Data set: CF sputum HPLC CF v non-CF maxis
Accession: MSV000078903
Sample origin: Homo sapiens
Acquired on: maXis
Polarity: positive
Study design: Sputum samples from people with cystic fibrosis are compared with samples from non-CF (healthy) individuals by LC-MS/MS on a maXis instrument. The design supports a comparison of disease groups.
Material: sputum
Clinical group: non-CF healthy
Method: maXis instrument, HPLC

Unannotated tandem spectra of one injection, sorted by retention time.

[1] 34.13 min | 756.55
above 50% of base peak: 184.07
20-50%: 146.98 756.55
5-20%: 185.07 551.50 573.48 574.49 697.48
below 5%: 89.35 186.08 206.05 240.25 265.25 361.27 362.28 441.23 500.31 520.51 542.48 552.50 698.48 699.48 725.55 726.56 756.45

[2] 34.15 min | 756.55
above 50% of base peak: 184.07
20-50%: 146.98 756.55
5-20%: 185.07 551.50 573.48 666.48 697.47 698.48
below 5%: 49.23 82.05 112.12 147.98 157.09 158.96 183.40 197.42 213.16 239.24 361.26 389.30 441.23 478.32 551.53 574.48 696.49 725.57 726.53

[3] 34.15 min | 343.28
above 50% of base peak: 184.07 264.27
20-50%: 125.00
5-20%: 69.04 104.10 106.08 133.08 185.08 186.08 208.21 229.12 240.23 243.14 244.14 256.27 265.27 266.29 341.23
below 5%: 283.26 343.22

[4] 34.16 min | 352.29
above 50% of base peak: 184.07 264.27
20-50%: 265.27
5-20%: 109.10 125.00 185.07 256.26
below 5%: 51.35 58.27 90.77 103.06 113.08 119.30 126.79 127.09 141.17 141.31 166.06 187.09 250.12 251.17 257.27 264.32 265.19 266.27 280.27 295.28 350.18

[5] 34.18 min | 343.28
above 50% of base peak: 184.07
20-50%: 264.27 265.27
5-20%: 97.52 109.10 115.50 124.99 142.16 143.02 149.14 185.07 241.23 256.26 296.29 341.27
below 5%: 137.13 159.09 171.11 203.01 240.23 258.57 266.27 341.30

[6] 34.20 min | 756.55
above 50% of base peak: 184.07
20-50%: 146.98 756.55
5-20%: 185.07 551.50 573.48 574.49 697.47 698.48
below 5%: 125.00 147.98 148.98 165.00 226.95 265.28 269.23 361.27 362.29 362.93 363.35 365.31 500.33 542.48 552.50 613.54 667.49 723.49 725.55

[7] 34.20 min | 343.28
above 50% of base peak: 184.07
20-50%: 264.27
5-20%: 125.00 185.07 240.23 241.22 256.26 265.27 343.22
below 5%: 106.19 107.09 153.00 163.07 175.52 177.08 186.37 266.29 300.16 341.28

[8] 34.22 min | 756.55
above 50% of base peak: 184.07
20-50%: 146.98 756.55
5-20%: 185.07 573.48 574.48 697.48 698.47
below 5%: 50.49 96.88 164.99 183.75 226.95 258.12 362.28 391.30 478.33 500.32 542.49 551.49 552.50 667.49 699.47 725.55 726.56

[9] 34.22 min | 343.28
above 50% of base peak: 184.07
20-50%: 264.27 265.27
5-20%: 78.69 90.94 92.38 104.10 109.10 110.09 123.12 125.00 126.01 138.54 166.06 185.08 198.23 225.09 236.24 240.23 256.26 257.27 265.13 266.28 270.00 304.19 341.28

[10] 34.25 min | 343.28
above 50% of base peak: 184.07 264.27
5-20%: 93.07 113.06 125.00 163.07 183.69 183.98 185.08 186.08 191.10 199.99 209.12 241.22 243.13 256.26 265.27 266.28 343.23

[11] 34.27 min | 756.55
above 50% of base peak: 184.07
20-50%: 146.98 573.48
5-20%: 361.27 441.23 574.49 697.47 698.48 756.54
below 5%: 107.08 116.86 125.00 185.08 226.95 242.92 363.28 390.31 442.25 496.34 542.49 551.50 552.50 666.48 667.47 699.48 725.55 725.57 756.45

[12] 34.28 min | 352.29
above 50% of base peak: 184.07 264.27
20-50%: 265.27
5-20%: 125.00 185.07 256.26
below 5%: 52.64 58.82 95.09 98.98 109.10 113.07 129.15 135.12 144.56 149.10 158.66 169.14 176.81 183.84 186.08 207.96 211.18 233.90 251.64 252.16 252.19 293.20

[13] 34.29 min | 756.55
above 50% of base peak: 184.07
20-50%: 146.98
5-20%: 361.27 551.51 573.48 697.47 756.55
below 5%: 55.15 102.00 113.31 120.45 125.00 125.02 185.08 242.92 362.29 443.19 478.33 500.31 542.49 552.50 574.48 615.54 666.48 698.48 699.48 725.55 726.59

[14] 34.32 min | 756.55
above 50% of base peak: 184.07
20-50%: 146.98 756.54
5-20%: 185.08 573.48 574.48 697.47 699.47
below 5%: 70.18 112.41 120.48 130.25 131.63 226.95 270.23 279.26 294.94 361.27 362.28 441.23 551.51 552.50 575.48 695.48 698.48 699.54 725.57 726.57

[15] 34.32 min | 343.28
above 50% of base peak: 184.07 264.27
5-20%: 72.59 88.72 105.03 109.09 121.10 125.00 144.01 149.14 163.42 166.08 170.22 185.08 186.07 240.23 241.23 256.27 265.27 266.28 343.17
below 5%: 343.23

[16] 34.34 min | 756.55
above 50% of base peak: 184.07
20-50%: 146.98 756.54
5-20%: 185.08 573.48 574.48 697.48 698.48
below 5%: 98.11 114.69 145.80 147.98 164.99 170.85 226.95 239.24 361.27 362.27 363.28 478.32 482.97 542.49 551.50 552.51 666.49 695.45 699.48 725.55

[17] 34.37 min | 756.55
above 50% of base peak: 184.07
20-50%: 146.98
5-20%: 185.07 551.50 573.48 697.47 698.48 756.55
below 5%: 62.21 155.17 158.96 362.27 389.30 392.30 393.29 478.31 500.31 574.49 575.48 666.48 667.48 699.48 725.55 754.52

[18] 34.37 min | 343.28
above 50% of base peak: 184.07 264.27
5-20%: 96.09 104.11 125.00 141.72 149.14 151.10 185.07 222.22 225.43 240.23 241.23 243.14 256.26 265.27 273.35 341.23 341.27 341.35 343.22

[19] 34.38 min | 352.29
above 50% of base peak: 184.07 264.27
5-20%: 125.00 185.07 265.27
below 5%: 98.05 99.21 109.10 113.07 121.10 147.95 163.12 165.86 166.06 168.46 174.37 182.12 186.08 227.15 250.12 256.26 264.10

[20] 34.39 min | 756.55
above 50% of base peak: 184.07
20-50%: 146.98
5-20%: 185.07 573.48 697.47 756.55
below 5%: 164.99 361.27 362.26 389.30 441.23 478.33 551.49 574.49 666.48 698.47 699.49 725.54

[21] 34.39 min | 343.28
above 50% of base peak: 184.07 264.27
20-50%: 265.27
5-20%: 48.40 75.49 82.43 96.08 122.10 125.00 149.13 163.08 183.96 185.08 204.95 224.26 240.23 243.13 256.26 264.01 341.30 343.22

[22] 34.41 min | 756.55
above 50% of base peak: 184.07
20-50%: 146.98
5-20%: 573.48 574.48 697.47 698.48 756.54
below 5%: 57.86 58.05 97.10 125.00 139.06 147.98 153.54 185.07 226.95 239.25 295.32 311.28 330.27 390.31 500.32 542.52 551.50 574.54 666.48 696.46 699.49

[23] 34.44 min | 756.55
above 50% of base peak: 184.07
20-50%: 146.98 697.48
5-20%: 226.95 361.27 551.50 573.48 574.48 725.54 756.55
below 5%: 143.77 185.08 203.18 216.01 242.93 307.30 362.27 363.86 404.91 478.34 500.32 542.50 552.50 575.48 666.49 698.48 699.48 726.55

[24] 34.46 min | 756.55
above 50% of base peak: 184.07
20-50%: 146.98 573.48 756.55
5-20%: 185.08 551.50 574.51 697.47 698.48 725.54
below 5%: 48.67 77.83 125.00 139.22 145.50 154.51 164.99 183.86 202.16 226.95 362.92 441.24 574.48 613.57 666.32 666.47 700.47 726.55

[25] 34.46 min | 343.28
above 50% of base peak: 184.07 264.27
20-50%: 265.27
5-20%: 105.03 121.10 125.00 151.03 185.08 186.08 236.24 240.23 242.18 243.12 250.12 255.11 256.26 323.24 341.26 341.35

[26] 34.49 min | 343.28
above 50% of base peak: 184.07 264.27
5-20%: 107.08 125.00 126.96 129.03 164.08 166.06 182.51 185.08 186.08 225.09 241.23 250.11 256.26 265.27 266.28 281.23 325.25 341.28 343.25

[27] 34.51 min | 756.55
above 50% of base peak: 184.07
20-50%: 146.98
5-20%: 551.50 573.48 697.47 725.55 756.55
below 5%: 45.36 125.00 164.99 183.82 185.08 226.95 339.29 393.29 552.51 574.48 613.54 666.49 667.52 698.47 699.47 726.56 727.57

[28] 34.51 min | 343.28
above 50% of base peak: 184.07 264.27
5-20%: 47.95 77.18 95.09 98.98 105.03 125.00 136.35 137.59 163.08 164.08 168.17 168.84 183.13 240.23 255.22 256.26 265.27 340.39
below 5%: 185.07

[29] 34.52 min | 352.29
above 50% of base peak: 184.07 264.27
5-20%: 125.00 185.07 256.26 265.27
below 5%: 99.02 99.06 109.10 113.07 124.11 126.07 147.11 152.48 186.09 189.13 198.22 206.20 239.23 264.18 267.30

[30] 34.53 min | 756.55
above 50% of base peak: 184.07
20-50%: 146.98 756.55
5-20%: 573.48 697.47 698.47
below 5%: 52.50 85.54 125.00 149.05 164.99 177.17 185.08 327.92 361.27 415.21 478.33 478.35 542.49 551.51 573.40 574.48 613.56 699.50 724.53 725.54 726.56 734.56

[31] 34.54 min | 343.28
above 50% of base peak: 184.07 264.27
5-20%: 92.58 107.06 142.15 164.90 185.08 193.21 208.21 240.23 256.27 262.20 265.27 272.97
below 5%: 105.03 164.08 243.13 263.12 285.17 302.15 341.39 343.23

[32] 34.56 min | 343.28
above 50% of base peak: 184.07
20-50%: 264.27 265.27
5-20%: 98.99 121.10 125.00 135.08 135.21 163.15 185.07 222.22 227.17 235.25 240.24 241.22 256.26 259.27 266.28 283.01 313.17 341.36
below 5%: 343.22

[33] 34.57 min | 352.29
above 50% of base peak: 184.07 264.27
20-50%: 265.27
5-20%: 125.00 185.08
below 5%: 59.43 71.18 91.06 95.09 97.10 98.99 101.04 136.96 137.13 145.10 153.68 203.28 250.13 313.29

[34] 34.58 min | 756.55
above 50% of base peak: 184.07
20-50%: 146.98 756.55
5-20%: 185.08 362.27 551.50 573.48 574.49 613.56 697.47 698.48 725.56
below 5%: 54.55 73.48 144.13 165.00 226.95 269.22 330.29 355.07 361.27 448.07 500.31 552.51 614.53 666.46 667.49 699.49

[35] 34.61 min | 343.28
above 50% of base peak: 184.07
20-50%: 264.27 265.27
5-20%: 99.81 125.00 185.08 256.26 276.13 341.32
below 5%: 98.99 149.95 163.07 183.17 240.23 257.26 264.21 278.27 341.24 341.35

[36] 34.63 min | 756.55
above 50% of base peak: 184.07
20-50%: 146.98
5-20%: 551.50 573.49 574.48 697.48 756.54
below 5%: 68.74 91.58 104.11 185.08 226.95 358.33 361.27 362.28 392.29 393.29 478.31 501.33 542.48 552.51 611.53 613.54 666.48 698.47 699.48 725.56 726.55

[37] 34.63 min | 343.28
above 50% of base peak: 184.07 264.27
20-50%: 265.27
5-20%: 76.51 90.63 91.05 121.11 125.00 133.24 146.80 158.10 163.08 184.23 185.08 198.22 247.24 256.27 258.12 266.28 269.08 274.14
below 5%: 240.23

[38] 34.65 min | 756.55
above 50% of base peak: 184.07
20-50%: 146.98 756.54
5-20%: 185.08 551.50 573.48 574.49 697.47 698.48 699.48 725.56
below 5%: 56.94 77.90 86.19 90.96 91.84 129.07 200.95 361.27 363.27 389.29 441.23 543.50 552.49 599.50 613.55 666.48 728.57

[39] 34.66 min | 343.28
above 50% of base peak: 184.07 264.27
20-50%: 265.27
5-20%: 106.49 123.12 124.47 125.00 183.61 183.87 185.07 194.19 199.12 240.23 256.27 263.34 333.21 341.26
below 5%: 266.27

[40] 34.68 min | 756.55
above 50% of base peak: 184.07
20-50%: 146.98 756.54
5-20%: 551.50 573.48 574.48 697.47 698.47
below 5%: 72.13 125.14 135.11 158.96 185.08 226.96 361.27 362.20 441.29 441.43 552.51 666.49 667.51 668.48 725.56 726.55 753.59

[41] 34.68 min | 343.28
above 50% of base peak: 184.07
20-50%: 264.27 265.27
5-20%: 59.68 96.08 97.09 98.98 107.08 110.10 125.00 141.62 163.08 172.16 183.78 185.07 236.23 240.23 255.17 256.27 256.82 263.82 266.26 296.28 341.31
below 5%: 95.09 186.08

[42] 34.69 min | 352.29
above 50% of base peak: 184.07 264.27
5-20%: 125.00 265.27
below 5%: 66.60 96.09 99.06 101.04 102.09 104.11 107.08 122.10 127.09 137.13 153.31 153.37 179.65 183.84 185.08 185.17 211.55 221.23 222.23 225.10 256.23 256.26 266.28 313.29

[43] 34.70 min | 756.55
above 50% of base peak: 184.07
20-50%: 146.98
5-20%: 185.08 551.50 573.48 666.47 697.47 698.47 725.55 756.55
below 5%: 103.04 104.11 125.13 133.09 134.18 135.11 147.98 186.08 197.12 215.19 261.26 430.92 552.50 574.50 575.51 696.53 699.48 726.57

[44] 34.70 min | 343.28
above 50% of base peak: 184.07 264.27
5-20%: 96.08 125.00 163.07 183.37 185.08 194.19 240.23 241.23 243.12 250.25 256.26 257.27 276.13 283.25 326.27 341.21 341.27 343.25
below 5%: 265.27

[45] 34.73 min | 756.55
above 50% of base peak: 184.07
20-50%: 146.98 697.47 756.55
5-20%: 551.49 573.48 698.48
below 5%: 106.83 110.11 136.25 145.12 148.98 158.97 180.83 185.07 226.95 307.30 361.27 362.27 363.27 430.91 439.30 441.23 500.30 574.49 667.49 699.47 725.56

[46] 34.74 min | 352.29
above 50% of base peak: 184.07 264.27
5-20%: 125.00 185.08 256.26 265.27 266.27 352.29
below 5%: 53.59 65.05 97.05 99.06 107.08 108.09 112.32 113.08 119.82 132.02 165.17 165.47 180.93 181.36 184.11 186.08 189.53 192.18 224.67 236.23

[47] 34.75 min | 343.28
above 50% of base peak: 184.07 264.27
5-20%: 97.10 109.10 125.00 185.07 240.23 265.27 296.31 299.18 343.23
below 5%: 62.68 89.08 105.04 116.10 163.15 183.64 274.09

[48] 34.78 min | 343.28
above 50% of base peak: 184.07
20-50%: 264.27
5-20%: 125.00 185.07 228.34 240.23 256.26 265.27
below 5%: 62.27 66.31 105.07 125.03 135.11 136.11 163.08 184.11 222.22 302.49 343.18 343.22

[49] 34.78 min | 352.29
above 50% of base peak: 184.07 264.27
5-20%: 113.08 125.00 185.07 256.26 265.27 352.27
below 5%: 68.77 100.06 101.04 109.11 113.05 125.05 131.08 141.11 147.11 149.09 165.17 203.19 216.92 257.27 261.54 264.37 266.27 285.26 297.87 350.17

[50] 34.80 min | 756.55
above 50% of base peak: 184.07
20-50%: 146.98 573.48
5-20%: 185.08 552.50 697.48 698.48 756.55
below 5%: 59.62 111.08 134.35 183.63 226.95 309.26 361.27 362.28 381.01 392.29 441.24 500.30 551.50 574.49 575.48 666.49 667.50 697.24 699.47 725.56

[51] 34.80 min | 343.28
above 50% of base peak: 184.07 264.27
5-20%: 107.12 109.10 125.00 127.00 149.13 164.07 185.07 210.23 222.22 240.23 256.26 265.27 267.29 302.69 326.25 341.31 343.18 343.24
